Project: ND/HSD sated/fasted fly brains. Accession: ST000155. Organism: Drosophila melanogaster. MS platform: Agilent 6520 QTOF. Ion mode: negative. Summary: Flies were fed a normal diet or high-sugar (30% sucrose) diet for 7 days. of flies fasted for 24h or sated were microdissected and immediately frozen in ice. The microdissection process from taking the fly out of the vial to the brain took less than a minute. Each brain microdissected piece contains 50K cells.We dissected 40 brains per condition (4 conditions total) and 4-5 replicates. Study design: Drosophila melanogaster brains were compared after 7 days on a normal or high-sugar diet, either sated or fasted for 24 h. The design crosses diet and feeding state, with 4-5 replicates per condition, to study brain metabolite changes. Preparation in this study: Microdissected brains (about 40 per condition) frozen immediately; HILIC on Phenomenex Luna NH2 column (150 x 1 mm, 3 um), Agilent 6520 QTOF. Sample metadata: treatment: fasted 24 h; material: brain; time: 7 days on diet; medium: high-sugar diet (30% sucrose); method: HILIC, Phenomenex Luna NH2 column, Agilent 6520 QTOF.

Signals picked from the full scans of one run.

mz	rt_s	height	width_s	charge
129.092	365	6.8e2	81	-
239.076	366	1.2e3	50	-
230.209	366	1.0e3	34	-
727.189	366	9.1e2	37	-
455.071	366	7.1e2	9	-
226.187	367	9.8e2	8	-
269.243	367	8.9e2	7	-
339.088	367	8.6e2	26	-
253.018	367	6.5e2	9	-
381.083	368	1.4e3	11	-
194.937	368	1.3e3	12	-
727.547	368	1.1e3	159	-
156.949	368	9.1e2	9	-
437.027	369	6.5e2	47	-
779.471	370	1.1e3	35	-
121.029	370	8.5e2	34	-
790.253	371	1.0e3	35	-
150.935	371	6.4e2	8	-
716.523	372	1.4e3	163	-
523.058	372	1.1e3	18	-
292.891	372	6.9e2	22	-
387.109	372	6.5e2	18	-
743.541	373	1.4e3	41	-
310.207	373	8.4e2	9	-
715.514	374	7.9e2	47	-
830.499	374	6.5e2	11	-
215.033	375	1.2e3	23	-
461.043	375	9.4e2	20	-
226.190	376	1.1e3	21	-
269.230	376	8.2e2	9	-
423.040	377	1.7e3	41	-
210.925	377	1.5e3	12	-
233.044	377	1.2e3	25	-
456.171	377	1.1e3	16	-
156.946	377	1.1e3	6	-
339.093	377	7.5e2	17	-
208.070	378	1.3e3	131	-
741.530	378	7.5e2	8	-
712.493	378	7.2e2	25	-
249.031	380	1.3e3	12	-
292.887	380	7.9e2	5	-
352.856	381	7.3e2	70	-
435.077	382	6.7e2	10	-
285.046	383	8.3e2	42	-
282.084	384	1.3e3	49	-
621.104	385	7.4e2	19	-
743.542	387	1.4e3	56	-
279.234	387	1.3e3	9	-
261.059	387	1.1e3	59	-
201.039	387	6.4e2	8	-
235.182	388	7.9e2	11	-
177.041	388	7.2e2	9	-
239.072	388	6.5e2	12	-
285.099	389	1.8e3	216	-
270.880	389	1.1e3	19	-
215.035	389	1.1e3	19	-
254.903	389	9.3e2	67	-
135.970	389	8.4e2	11	-
150.934	389	6.4e2	14	-
456.170	390	1.3e3	25	-
209.067	390	7.1e2	8	-
233.926	391	8.6e2	13	-
212.074	392	7.4e2	26	-
249.031	393	1.2e3	13	-
507.270	393	1.1e3	26	-
621.098	393	8.6e2	27	-
415.037	393	6.5e2	27	-
204.085	393	6.4e2	17	-
138.018	395	7.6e2	28	-
186.972	395	7.4e2	31	-
233.046	398	8.7e2	15	-
205.158	398	7.9e2	16	-
453.090	398	7.1e2	21	-
120.039	399	1.4e3	11	-
156.948	399	1.3e3	32	-
343.258	399	7.4e2	13	-
121.028	400	7.3e2	12	-
258.920	402	1.3e3	52	-
352.852	402	7.2e2	11	-
280.260	402	7.1e2	34	-
343.261	403	9.5e2	11	-
402.133	404	1.3e3	40	-
292.892	404	1.0e3	36	-
192.903	404	9.2e2	26	-
134.973	404	9.0e2	46	-
138.941	404	7.9e2	26	-
185.154	404	7.4e2	22	-
241.215	405	1.0e3	24	-
115.066	405	9.4e2	16	-
364.100	405	8.5e2	7	-
150.937	405	6.6e2	7	-
483.269	406	6.4e2	24	-
194.938	407	1.9e3	59	-
208.069	407	1.5e3	23	-
744.551	407	1.0e3	176	1
1042.038	407	6.9e2	88	-
281.250	409	1.2e3	19	-
691.973	409	9.9e2	26	-
341.270	409	8.9e2	8	-
193.054	410	1.4e3	37	-
176.928	410	8.6e2	51	-
364.095	410	7.5e2	28	-
138.020	411	8.5e2	39	-
177.037	411	8.1e2	10	-
115.072	412	1.2e3	37	-
284.267	412	7.8e2	39	-
233.043	413	1.2e3	19	-
385.074	413	7.6e2	37	-
234.923	415	6.6e2	14	-
423.039	416	8.3e2	16	-
295.226	416	6.4e2	32	-
210.921	417	1.8e3	41	-
481.257	417	1.2e3	25	-
148.043	418	1.1e3	30	-
233.926	418	7.7e2	9	-
195.033	418	6.7e2	17	-
177.041	419	1.0e3	12	-
741.531	419	8.7e2	7	-
254.907	421	8.6e2	8	-
152.932	422	7.1e2	9	-
98.952	423	8.3e2	16	-
256.233	423	7.4e2	7	-
715.515	423	6.9e2	53	-
423.107	424	9.4e2	14	-
292.889	425	9.8e2	17	-
258.921	426	1.5e3	71	-
156.951	426	1.1e3	10	-
343.258	426	1.1e3	28	-
281.247	427	9.8e2	6	-
435.081	428	8.0e2	28	-
741.524	429	9.1e2	7	-
152.934	429	7.2e2	23	-
249.030	430	1.5e3	8	-
293.179	431	7.3e2	15	-
121.030	432	8.5e2	30	-
253.018	432	7.2e2	9	-
285.045	433	8.2e2	44	-
256.234	433	7.5e2	21	-
197.155	433	7.0e2	28	-
385.069	433	6.9e2	13	-
188.938	434	6.8e2	19	-
984.003	435	1.1e3	7	-
148.044	435	1.1e3	39	-
280.264	436	6.5e2	39	-
129.091	437	7.8e2	29	-
860.535	437	6.4e2	25	-
233.922	439	9.0e2	39	-
281.248	439	8.8e2	8	-
249.028	440	1.2e3	6	-
212.910	440	9.5e2	8	-
214.915	440	7.3e2	9	-
192.902	441	1.3e3	94	-
261.057	441	8.3e2	33	-
205.159	441	7.6e2	73	-
743.546	442	1.2e3	11	-
234.921	442	9.4e2	22	-
233.926	443	1.0e3	5	-
94.981	443	7.2e2	37	-
254.955	444	6.5e2	13	-
741.529	445	7.6e2	15	-
235.181	446	9.1e2	65	-
730.569	446	6.8e2	66	-
983.991	448	1.2e3	16	-
176.981	449	1.4e3	12	-
743.541	449	1.1e3	99	-
176.927	449	9.3e2	12	-
177.042	450	1.0e3	17	-
249.028	451	1.3e3	12	-
241.212	451	6.5e2	40	-
1030.012	453	1.0e3	45	-
233.044	454	1.4e3	33	-
1042.039	454	7.2e2	26	-
135.970	455	7.7e2	13	-
253.018	455	6.4e2	14	-
292.891	456	1.1e3	36	-
741.525	456	7.6e2	85	-
152.931	456	6.9e2	7	-
115.076	457	1.2e3	29	-
288.909	458	1.1e3	29	-
293.179	459	8.9e2	15	-
310.900	460	6.4e2	18	-
336.897	462	1.7e3	179	-
254.959	462	7.3e2	22	-
235.183	463	8.6e2	12	-
281.251	464	8.7e2	32	-
193.053	465	1.2e3	51	-
341.234	466	7.4e2	12	-
261.061	466	6.6e2	6	-
249.030	468	1.3e3	9	-
213.963	468	6.5e2	9	-
270.878	469	1.2e3	11	-
120.037	469	1.0e3	22	-
340.232	471	1.4e3	19	-
115.073	471	9.6e2	28	-
958.970	471	8.7e2	31	-
234.924	471	7.2e2	10	-
254.903	472	8.0e2	26	-
186.973	474	6.9e2	13	-
256.235	474	6.8e2	21	-
208.070	475	1.7e3	84	-
